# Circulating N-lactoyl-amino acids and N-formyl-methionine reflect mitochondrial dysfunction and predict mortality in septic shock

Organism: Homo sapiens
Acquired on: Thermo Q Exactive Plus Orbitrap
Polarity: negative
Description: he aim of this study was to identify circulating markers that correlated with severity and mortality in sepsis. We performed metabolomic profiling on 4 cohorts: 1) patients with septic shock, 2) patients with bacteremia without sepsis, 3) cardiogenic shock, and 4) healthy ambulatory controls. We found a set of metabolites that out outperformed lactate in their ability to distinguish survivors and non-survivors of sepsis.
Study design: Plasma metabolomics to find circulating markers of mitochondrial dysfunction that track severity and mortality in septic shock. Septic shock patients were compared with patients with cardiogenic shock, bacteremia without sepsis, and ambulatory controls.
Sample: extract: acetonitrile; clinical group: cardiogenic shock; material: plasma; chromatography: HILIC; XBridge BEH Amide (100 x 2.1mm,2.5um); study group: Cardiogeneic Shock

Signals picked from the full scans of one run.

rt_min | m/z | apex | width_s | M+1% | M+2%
4.13 | 204.048 | 1.1e6 | 7 | 7 | -
4.13 | 280.084 | 1.0e6 | 8 | 11 | -
4.13 | 256.103 | 9.9e5 | 6 | - | -
4.13 | 277.074 | 9.1e5 | 8 | - | -
4.13 | 227.033 | 8.8e5 | 6 | - | -
4.13 | 147.045 | 8.5e5 | 8 | 8 | -
4.13 | 360.077 | 8.2e5 | 8 | - | -
4.13 | 253.093 | 8.0e5 | 6 | - | -
4.15 | 105.047 | 2.0e7 | 3 | 2 | -
4.15 | 103.040 | 9.1e6 | 5 | 5 | -
4.15 | 197.808 | 4.5e6 | 6 | - | -
4.15 | 195.811 | 3.0e6 | 8 | - | -
4.15 | 199.805 | 2.1e6 | 6 | - | -
4.15 | 117.056 | 9.6e5 | 5 | - | -
4.15 | 88.998 | 9.2e5 | 5 | - | -
4.17 | 206.075 | 1.4e6 | 6 | - | -
4.17 | 203.065 | 1.3e6 | 6 | - | -
4.22 | 82.954 | 1.5e6 | 5 | - | -
4.24 | 189.041 | 1.2e7 | 6 | 8 | 1
4.24 | 103.040 | 7.4e6 | 7 | - | -
4.24 | 134.895 | 3.9e6 | 19 | - | -
4.24 | 94.925 | 1.7e6 | 8 | - | -
4.24 | 194.906 | 8.6e5 | 10 | - | -
4.24 | 223.098 | 7.9e5 | 6 | 12 | -
4.26 | 130.087 | 9.7e7 | 7 | 7 | -
4.26 | 367.130 | 4.1e6 | 6 | 21 | 2
4.28 | 269.055 | 2.0e6 | 6 | 10 | 37
4.28 | 135.068 | 1.5e6 | 5 | - | -
4.28 | 88.041 | 1.3e6 | 6 | - | -
4.30 | 243.063 | 1.0e7 | 7 | 10 | 1
4.37 | 183.016 | 1.6e7 | 11 | 6 | -
4.37 | 218.104 | 1.7e6 | 6 | 9 | -
4.39 | 165.005 | 1.3e6 | 10 | 5 | -
4.43 | 197.808 | 2.0e6 | 5 | - | -
4.43 | 195.811 | 1.5e6 | 5 | - | -
4.43 | 149.046 | 1.0e6 | 9 | 5 | -
4.43 | 199.805 | 1.0e6 | 5 | - | -
4.43 | 128.072 | 7.9e5 | 4 | 10 | 8
4.45 | 130.087 | 6.5e7 | 7 | 6 | -
4.47 | 181.037 | 1.2e6 | 6 | - | -
4.49 | 160.062 | 3.8e6 | 6 | 6 | -
4.51 | 133.051 | 9.2e6 | 6 | 6 | -
4.53 | 256.060 | 3.7e6 | 10 | 8 | 33
4.53 | 151.061 | 2.2e6 | 7 | 5 | -
4.53 | 187.038 | 2.0e6 | 6 | 5 | 33
4.53 | 197.808 | 1.8e6 | 5 | - | -
4.53 | 195.811 | 1.4e6 | 5 | - | -
4.53 | 144.067 | 1.1e6 | 6 | 7 | -
4.53 | 160.842 | 1.0e6 | 5 | - | -
4.53 | 162.839 | 1.0e6 | 5 | - | -
4.53 | 199.805 | 9.3e5 | 5 | - | -
4.55 | 116.035 | 3.2e6 | 6 | 5 | -
4.57 | 148.044 | 8.3e6 | 9 | 3 | 5
4.57 | 75.009 | 1.7e6 | 7 | 3 | 5
4.59 | 119.035 | 8.1e6 | 7 | 5 | 1
4.59 | 144.030 | 1.3e6 | 8 | 5 | -
4.59 | 258.075 | 1.3e6 | 6 | 10 | 32
4.59 | 126.020 | 9.4e5 | 8 | 5 | -
4.63 | 151.007 | 6.4e6 | 8 | 4 | 4
4.63 | 328.108 | 1.5e6 | 6 | 11 | -
4.67 | 176.093 | 1.5e6 | 6 | 8 | -
4.67 | 154.062 | 8.1e5 | 5 | - | -
4.71 | 209.057 | 8.0e5 | 6 | 9 | -
4.75 | 180.067 | 1.4e7 | 4 | 14 | 1
4.75 | 387.054 | 2.3e6 | 9 | 10 | 1
4.77 | 165.006 | 1.0e7 | 8 | 5 | 1
4.77 | 468.171 | 9.2e5 | 7 | 18 | -
4.77 | 222.135 | 8.1e5 | 8 | 10 | -
4.79 | 182.032 | 8.4e7 | 9 | 5 | 1
4.79 | 139.026 | 1.1e7 | 9 | 4 | -
4.79 | 96.021 | 2.4e6 | 9 | 4 | -
4.79 | 183.029 | 1.5e6 | 9 | 4 | -
4.81 | 101.061 | 1.0e6 | 18 | - | -
4.83 | 83.025 | 1.1e6 | 71 | - | -
4.87 | 199.970 | 7.7e6 | 8 | 3 | 8
4.87 | 117.075 | 5.6e6 | 7 | 2 | -
4.87 | 329.029 | 1.1e6 | 7 | 7 | -
4.87 | 146.082 | 1.0e6 | 6 | 7 | -
4.89 | 116.072 | 9.7e7 | 7 | 0 | -
4.89 | 128.035 | 5.0e7 | 6 | 6 | 1
4.89 | 146.046 | 6.9e6 | 7 | 6 | -
4.89 | 308.099 | 1.8e6 | 16 | 13 | -
4.89 | 134.895 | 9.6e5 | 9 | - | -
4.91 | 124.007 | 3.2e7 | 8 | 2 | 4
4.91 | 271.004 | 2.9e6 | 7 | 4 | 9
4.91 | 249.022 | 1.4e6 | 5 | - | -
4.96 | 169.062 | 1.3e6 | 11 | 8 | -
5.02 | 114.056 | 8.0e7 | 5 | 0 | -
5.02 | 101.025 | 3.8e6 | 3 | - | -
5.02 | 82.954 | 9.1e5 | 12 | - | -
5.02 | 85.030 | 8.9e5 | 3 | - | -
5.04 | 105.019 | 1.0e7 | 6 | 3 | 1
5.04 | 141.017 | 8.8e6 | 63 | - | -
5.04 | 115.059 | 4.1e6 | 7 | 3 | -
5.04 | 196.059 | 2.7e6 | 6 | - | -
5.04 | 180.034 | 1.7e6 | 8 | - | -
5.04 | 242.052 | 1.2e6 | 16 | - | -
5.04 | 187.073 | 1.1e6 | 6 | - | -
5.04 | 132.030 | 1.1e6 | 3 | - | -
5.04 | 304.071 | 8.9e5 | 8 | - | -
5.04 | 287.052 | 8.9e5 | 6 | 16 | -
5.04 | 210.089 | 8.2e5 | 6 | - | -
5.06 | 294.120 | 2.0e7 | 5 | 12 | 2
5.06 | 300.140 | 9.4e6 | 5 | 6 | -
5.06 | 177.041 | 3.1e6 | 15 | 8 | 15
5.06 | 176.039 | 2.7e6 | 6 | - | -
5.06 | 95.014 | 2.6e6 | 5 | - | -
5.06 | 90.019 | 2.3e6 | 3 | - | -
5.06 | 356.102 | 2.1e6 | 6 | 15 | -
5.06 | 184.098 | 2.0e6 | 7 | 12 | -
5.06 | 362.123 | 9.5e5 | 7 | - | -
5.06 | 100.031 | 8.2e5 | 3 | - | -
5.06 | 175.072 | 8.1e5 | 5 | - | -
5.06 | 171.078 | 8.0e5 | 7 | - | -
5.08 | 89.025 | 5.2e7 | 6 | - | -
5.08 | 71.014 | 2.2e7 | 3 | - | -
5.08 | 181.072 | 6.0e6 | 7 | 7 | -
5.08 | 85.030 | 5.1e6 | 5 | - | -
5.08 | 360.131 | 1.5e6 | 6 | 17 | -
5.08 | 364.162 | 8.0e5 | 7 | 15 | -
5.10 | 92.035 | 3.0e7 | 6 | - | -
5.10 | 132.030 | 1.1e7 | 8 | 4 | -
5.10 | 191.056 | 3.2e6 | 6 | 8 | -
5.10 | 217.048 | 2.8e6 | 7 | 6 | 45
5.10 | 114.028 | 1.8e6 | 6 | - | -
5.10 | 114.020 | 1.5e6 | 10 | - | -
5.10 | 133.051 | 1.1e6 | 7 | - | -
5.10 | 299.099 | 9.3e5 | 6 | - | -
5.10 | 101.061 | 7.9e5 | 7 | - | -
5.12 | 215.033 | 3.0e8 | 8 | 7 | 33
5.12 | 221.053 | 1.5e8 | 8 | - | -
5.12 | 223.050 | 4.9e7 | 8 | - | -
5.12 | 220.050 | 9.9e6 | 7 | - | -
5.12 | 222.047 | 2.9e6 | 8 | - | -
5.14 | 101.025 | 3.2e7 | 8 | 5 | 1
5.14 | 319.115 | 1.2e6 | 7 | - | -
5.14 | 216.099 | 8.7e5 | 7 | - | -
5.14 | 401.698 | 8.5e5 | 8 | 39 | -
5.16 | 149.046 | 5.8e7 | 7 | 5 | 1
5.16 | 71.014 | 3.4e7 | 5 | 4 | 2
5.16 | 222.062 | 5.5e6 | 12 | 9 | 2
5.16 | 163.061 | 4.3e6 | 7 | 7 | -
5.16 | 270.062 | 3.5e6 | 6 | 15 | -
5.16 | 155.046 | 3.4e6 | 8 | 7 | -
5.16 | 72.993 | 3.0e6 | 13 | - | -
5.16 | 173.057 | 2.8e6 | 6 | 8 | -
5.16 | 139.051 | 2.3e6 | 6 | - | -
5.16 | 100.031 | 2.0e6 | 9 | - | -
5.16 | 75.009 | 1.8e6 | 11 | - | -
5.16 | 117.038 | 1.5e6 | 9 | - | -
5.16 | 75.000 | 1.1e6 | 10 | - | -
5.16 | 99.009 | 9.3e5 | 8 | - | -
5.16 | 115.040 | 7.9e5 | 13 | - | -
5.18 | 179.056 | 1.3e8 | 13 | 7 | 1
5.18 | 135.030 | 7.4e7 | 8 | 0 | 1
5.18 | 89.025 | 6.8e7 | 8 | 3 | 2
5.18 | 185.076 | 6.6e7 | 12 | 0 | 1
5.18 | 113.025 | 4.8e7 | 12 | 5 | 1
5.18 | 161.046 | 3.1e7 | 12 | 6 | 1
5.18 | 119.035 | 2.8e7 | 12 | 4 | 1
5.18 | 118.041 | 2.4e7 | 12 | - | -
5.18 | 74.024 | 2.0e7 | 6 | - | -
5.18 | 143.035 | 2.0e7 | 12 | 7 | 1
5.18 | 239.078 | 1.7e7 | 12 | 8 | 2
5.18 | 167.066 | 1.6e7 | 12 | - | -
5.18 | 105.038 | 1.6e7 | 10 | - | -
5.18 | 123.049 | 1.4e7 | 12 | - | -
5.18 | 149.055 | 1.1e7 | 12 | - | -
5.18 | 131.035 | 9.1e6 | 13 | 7 | -
5.18 | 87.009 | 9.1e6 | 12 | 3 | 1
5.18 | 245.098 | 8.7e6 | 12 | 3 | 2
5.18 | 85.030 | 7.0e6 | 7 | 5 | 12
5.18 | 359.120 | 4.9e6 | 7 | 7 | 3
5.18 | 365.140 | 4.8e6 | 7 | 6 | 3
5.18 | 136.052 | 4.3e6 | 12 | - | -
5.18 | 184.073 | 4.1e6 | 12 | - | -
5.18 | 95.014 | 3.8e6 | 8 | 6 | -
5.18 | 136.033 | 3.2e6 | 8 | - | -
5.18 | 154.062 | 2.7e6 | 12 | - | -
5.18 | 228.082 | 2.7e6 | 12 | - | -
5.18 | 125.024 | 2.4e6 | 12 | 7 | -
5.18 | 310.097 | 2.0e6 | 5 | 12 | 15
5.18 | 379.146 | 1.8e6 | 8 | - | -
5.18 | 83.014 | 1.8e6 | 10 | - | -
5.18 | 73.030 | 1.3e6 | 16 | - | -
5.18 | 371.160 | 1.1e6 | 7 | - | -
5.18 | 166.062 | 9.6e5 | 13 | - | -
5.18 | 316.117 | 8.6e5 | 6 | - | -
5.18 | 97.030 | 8.2e5 | 12 | - | -
5.20 | 373.126 | 8.2e6 | 8 | 8 | 2
5.20 | 90.019 | 4.1e6 | 6 | - | -
5.20 | 366.109 | 2.3e6 | 8 | - | -
5.20 | 372.130 | 1.9e6 | 8 | - | -
5.20 | 221.067 | 1.4e6 | 12 | - | -
5.22 | 71.014 | 3.1e7 | 5 | 4 | 2
5.22 | 367.106 | 8.7e6 | 8 | 15 | 3
5.22 | 114.056 | 2.9e6 | 12 | - | -
5.24 | 102.056 | 3.2e6 | 7 | 4 | -
5.24 | 342.120 | 8.2e5 | 8 | 18 | -
5.26 | 278.125 | 3.4e6 | 6 | 12 | -
5.26 | 319.067 | 3.4e6 | 6 | 12 | -
5.26 | 284.145 | 1.8e6 | 6 | - | -
5.26 | 116.929 | 1.5e6 | 14 | - | -
5.26 | 249.024 | 1.4e6 | 10 | - | -
5.26 | 256.991 | 1.1e6 | 5 | - | -
5.26 | 267.110 | 9.1e5 | 4 | - | -
5.26 | 158.082 | 8.9e5 | 5 | - | -
5.28 | 167.021 | 2.0e8 | 6 | 5 | 1
5.28 | 166.013 | 7.3e6 | 6 | 18 | -
5.28 | 183.016 | 3.3e6 | 6 | 5 | -
5.28 | 315.042 | 3.2e6 | 7 | 10 | -
5.28 | 168.019 | 2.8e6 | 6 | - | -
5.28 | 347.085 | 8.1e5 | 6 | - | -
5.30 | 335.050 | 6.4e7 | 6 | 10 | 1
5.30 | 165.006 | 9.9e6 | 6 | 6 | 14
5.30 | 357.032 | 3.7e6 | 7 | - | -
5.30 | 181.001 | 1.3e6 | 7 | - | -
5.30 | 154.966 | 1.3e6 | 5 | - | -
5.32 | 209.067 | 1.8e6 | 7 | 7 | -
5.32 | 333.069 | 8.5e5 | 5 | 13 | 53
5.34 | 165.041 | 9.2e6 | 7 | 6 | -
5.34 | 323.079 | 1.1e6 | 6 | 11 | -
5.38 | 149.046 | 1.5e7 | 5 | 6 | -
5.38 | 373.126 | 1.9e6 | 5 | - | -
5.38 | 329.109 | 1.5e6 | 5 | - | -
5.42 | 191.056 | 7.7e6 | 6 | 8 | -
5.42 | 137.996 | 1.1e6 | 4 | - | -
5.42 | 85.005 | 9.6e5 | 42 | - | -
5.44 | 89.025 | 5.6e6 | 7 | - | -
5.48 | 91.051 | 4.9e6 | 5 | - | -
5.48 | 88.041 | 3.3e6 | 5 | - | -
5.48 | 114.980 | 3.0e6 | 11 | - | -
5.48 | 142.975 | 2.5e6 | 14 | 6 | 8
5.48 | 294.903 | 1.9e6 | 18 | 7 | -
5.48 | 392.881 | 1.2e6 | 15 | 9 | 33
5.48 | 212.958 | 9.5e5 | 16 | - | -
5.50 | 156.991 | 2.9e8 | 14 | 4 | 8
5.50 | 352.946 | 2.7e7 | 10 | 8 | 20
5.50 | 254.968 | 1.4e7 | 12 | 7 | 15
5.50 | 450.923 | 1.2e7 | 10 | 12 | 29
5.50 | 548.899 | 4.5e6 | 9 | 12 | 40
5.50 | 310.935 | 4.4e6 | 14 | 7 | 24
5.50 | 408.912 | 3.5e6 | 12 | 12 | 29
5.50 | 506.889 | 1.8e6 | 12 | 9 | 33
5.50 | 646.877 | 1.6e6 | 9 | 15 | 36
5.50 | 686.812 | 9.6e5 | 12 | 18 | 50
5.50 | 588.835 | 8.0e5 | 13 | 12 | 48
5.52 | 88.041 | 4.3e7 | 3 | 3 | 3
5.52 | 130.051 | 1.7e6 | 6 | 8 | -
5.52 | 228.028 | 8.0e5 | 7 | - | -
5.53 | 91.051 | 6.8e7 | 6 | - | -
5.53 | 189.028 | 4.5e7 | 6 | 2 | 7
5.53 | 186.018 | 3.1e7 | 6 | 6 | 8
5.53 | 218.054 | 1.6e7 | 6 | 3 | 6
5.53 | 221.064 | 1.2e7 | 6 | - | -
5.53 | 139.976 | 5.3e6 | 13 | 4 | 9
5.53 | 215.044 | 5.3e6 | 6 | 7 | 8
5.53 | 384.982 | 4.6e6 | 6 | 6 | 23
5.53 | 141.017 | 3.3e6 | 7 | - | -
5.53 | 381.972 | 3.0e6 | 7 | 10 | 19
5.53 | 482.959 | 2.3e6 | 7 | 12 | 31
5.53 | 287.005 | 2.1e6 | 6 | - | -
5.53 | 156.985 | 2.0e6 | 13 | - | -
5.53 | 479.949 | 1.7e6 | 7 | 12 | 38
5.53 | 283.995 | 1.5e6 | 6 | 9 | 13
5.53 | 156.925 | 1.2e6 | 10 | - | -
5.53 | 414.009 | 1.1e6 | 5 | - | -
5.53 | 580.936 | 1.0e6 | 7 | 9 | 37
5.53 | 417.019 | 8.1e5 | 6 | - | -
5.53 | 223.063 | 8.0e5 | 6 | - | -
5.53 | 172.012 | 7.8e5 | 6 | - | -
5.57 | 228.040 | 2.2e6 | 6 | 7 | 8
5.57 | 130.062 | 1.9e6 | 6 | - | -
5.57 | 231.058 | 1.1e6 | 6 | - | -
5.57 | 91.059 | 1.1e6 | 6 | - | -
5.57 | 133.081 | 8.4e5 | 6 | - | -
5.59 | 158.970 | 2.3e6 | 16 | 5 | 9
5.59 | 156.927 | 9.1e5 | 8 | - | -
5.61 | 89.025 | 3.9e6 | 12 | - | -
5.61 | 114.980 | 3.1e6 | 8 | 3 | 8
5.61 | 137.996 | 1.8e6 | 16 | - | -
5.61 | 113.025 | 1.8e6 | 7 | - | -
5.63 | 216.028 | 5.2e6 | 6 | 7 | 6
5.63 | 101.025 | 1.7e6 | 14 | - | -
5.63 | 83.025 | 1.2e6 | 12 | 4 | 24
5.63 | 119.017 | 1.1e6 | 6 | - | -
5.63 | 271.114 | 9.9e5 | 12 | 7 | -
5.65 | 165.041 | 6.0e6 | 7 | 4 | -
5.65 | 173.093 | 2.0e6 | 5 | 6 | -
5.65 | 248.065 | 1.8e6 | 4 | - | -
5.65 | 245.055 | 1.2e6 | 4 | - | -
5.67 | 118.051 | 6.3e7 | 6 | 5 | 1
5.67 | 298.115 | 7.1e6 | 6 | 10 | -
5.67 | 195.051 | 5.5e6 | 7 | 6 | 1
5.67 | 275.066 | 5.0e6 | 5 | 8 | 7
5.67 | 220.119 | 3.4e6 | 6 | 9 | -
5.67 | 229.176 | 3.4e6 | 6 | 10 | -
5.67 | 304.135 | 3.1e6 | 6 | - | -
5.67 | 146.082 | 1.9e6 | 5 | 8 | -
5.67 | 152.120 | 1.4e6 | 6 | 6 | -
5.67 | 72.009 | 1.3e6 | 6 | - | -
5.69 | 315.042 | 2.1e6 | 7 | 12 | -
5.69 | 135.030 | 1.5e6 | 6 | 5 | 3
5.69 | 145.014 | 1.3e6 | 5 | - | -
5.69 | 191.056 | 9.9e5 | 7 | - | -
5.71 | 127.051 | 6.9e6 | 5 | 5 | -
5.71 | 182.032 | 1.0e6 | 6 | - | -
5.71 | 101.061 | 9.2e5 | 64 | - | -
5.73 | 200.054 | 1.1e7 | 3 | - | -
5.73 | 74.025 | 4.1e6 | 6 | - | -
5.73 | 238.994 | 1.6e6 | 6 | - | -
5.73 | 209.055 | 1.6e6 | 3 | - | -
5.73 | 173.054 | 1.3e6 | 5 | - | -
5.73 | 119.017 | 1.2e6 | 5 | - | -
5.73 | 360.990 | 1.0e6 | 5 | - | -
5.73 | 278.987 | 8.9e5 | 3 | - | -
5.75 | 156.028 | 8.1e6 | 6 | 6 | -
5.75 | 158.035 | 7.8e6 | 6 | - | -
5.75 | 403.000 | 4.8e6 | 8 | 11 | 6
5.75 | 320.997 | 4.6e6 | 7 | 9 | 6
5.75 | 76.032 | 4.4e6 | 6 | - | -
5.75 | 141.072 | 2.0e6 | 5 | - | -
5.75 | 170.044 | 1.2e6 | 8 | - | -
5.77 | 485.004 | 3.6e6 | 8 | 13 | 8
5.77 | 322.041 | 2.4e6 | 6 | - | -
5.77 | 404.044 | 2.2e6 | 6 | - | -
5.77 | 320.034 | 2.1e6 | 6 | 12 | -
5.77 | 567.007 | 2.1e6 | 8 | 19 | -
5.77 | 402.037 | 1.9e6 | 6 | 14 | -
5.77 | 649.010 | 1.5e6 | 8 | 21 | -
5.77 | 484.040 | 1.4e6 | 6 | 18 | -
5.77 | 238.031 | 1.4e6 | 6 | - | -
5.77 | 240.038 | 1.3e6 | 9 | - | -
5.77 | 486.047 | 1.2e6 | 6 | - | -
5.77 | 568.050 | 1.1e6 | 6 | - | -
5.77 | 566.043 | 9.1e5 | 6 | - | -
5.79 | 225.024 | 1.6e6 | 35 | - | -
5.81 | 141.010 | 2.1e6 | 9 | - | -
5.81 | 373.011 | 1.6e6 | 32 | - | -
5.81 | 985.009 | 9.5e5 | 14 | - | -
5.81 | 140.997 | 8.5e5 | 8 | - | -
5.83 | 633.036 | 1.6e7 | 20 | 18 | 5
5.83 | 306.027 | 1.5e7 | 33 | - | -
5.83 | 715.039 | 9.0e6 | 20 | 19 | 5
5.83 | 141.023 | 6.1e6 | 35 | - | -
5.83 | 141.011 | 5.5e6 | 9 | - | -
5.83 | 797.042 | 2.9e6 | 20 | 23 | -
5.83 | 821.003 | 2.6e6 | 17 | 23 | -
5.83 | 903.006 | 1.5e6 | 18 | 25 | -
5.83 | 879.045 | 1.4e6 | 20 | - | -
5.83 | 305.042 | 1.2e6 | 35 | - | -
5.83 | 697.998 | 1.1e6 | 14 | 18 | -
5.83 | 141.008 | 1.1e6 | 10 | - | -
5.84 | 141.073 | 3.6e6 | 15 | - | -
5.84 | 291.008 | 1.7e6 | 35 | 11 | -
5.84 | 209.005 | 8.7e5 | 33 | - | -
5.86 | 141.012 | 5.8e6 | 26 | - | -
5.86 | 140.960 | 1.4e6 | 5 | - | -
5.86 | 305.005 | 1.1e6 | 32 | - | -
5.88 | 127.001 | 5.0e6 | 18 | - | -
5.88 | 141.026 | 1.0e6 | 35 | - | -
5.88 | 127.051 | 1.0e6 | 3 | - | -
5.90 | 145.062 | 2.9e7 | 6 | 6 | 1
5.90 | 227.065 | 2.5e7 | 6 | 8 | -
5.90 | 309.068 | 7.6e6 | 6 | 11 | -
5.90 | 391.072 | 5.8e6 | 6 | 12 | -
5.90 | 473.074 | 4.2e6 | 7 | 15 | -
5.90 | 555.077 | 2.6e6 | 6 | 22 | -
5.90 | 637.081 | 1.6e6 | 6 | - | -
5.90 | 167.044 | 1.5e6 | 7 | - | -
5.90 | 249.047 | 1.1e6 | 6 | - | -
5.90 | 719.084 | 1.1e6 | 6 | 23 | -
5.90 | 331.050 | 8.7e5 | 6 | - | -
5.92 | 154.062 | 4.0e6 | 5 | 9 | -
5.92 | 413.053 | 8.4e5 | 7 | - | -
5.94 | 140.962 | 3.7e6 | 16 | - | -
5.94 | 236.065 | 2.3e6 | 13 | 12 | -
5.94 | 141.035 | 9.1e5 | 6 | - | -
5.96 | 141.022 | 3.6e6 | 36 | - | -
5.96 | 140.998 | 9.7e5 | 11 | - | -
5.98 | 189.049 | 7.0e6 | 7 | 2 | -
5.98 | 186.038 | 4.5e6 | 8 | 6 | -
5.98 | 104.036 | 2.5e6 | 8 | - | -
5.98 | 353.055 | 1.5e6 | 7 | - | -
5.98 | 271.052 | 1.3e6 | 8 | - | -
5.98 | 268.042 | 9.2e5 | 7 | - | -
5.98 | 350.045 | 9.1e5 | 7 | - | -
5.98 | 435.058 | 8.8e5 | 8 | - | -
5.98 | 432.048 | 8.2e5 | 7 | - | -
6.00 | 107.046 | 3.9e6 | 7 | - | -
6.00 | 141.071 | 1.9e6 | 7 | 7 | -
6.02 | 131.046 | 2.6e6 | 7 | - | -
6.02 | 213.050 | 2.3e6 | 8 | 8 | -
6.06 | 140.960 | 1.3e6 | 10 | - | -
6.06 | 215.068 | 8.7e5 | 6 | - | -
6.07 | 141.073 | 3.2e6 | 13 | 4 | -
6.07 | 141.036 | 9.0e5 | 25 | - | -
6.09 | 146.046 | 3.0e6 | 6 | - | -
6.09 | 250.031 | 1.4e6 | 6 | - | -
6.09 | 168.028 | 9.4e5 | 6 | - | -
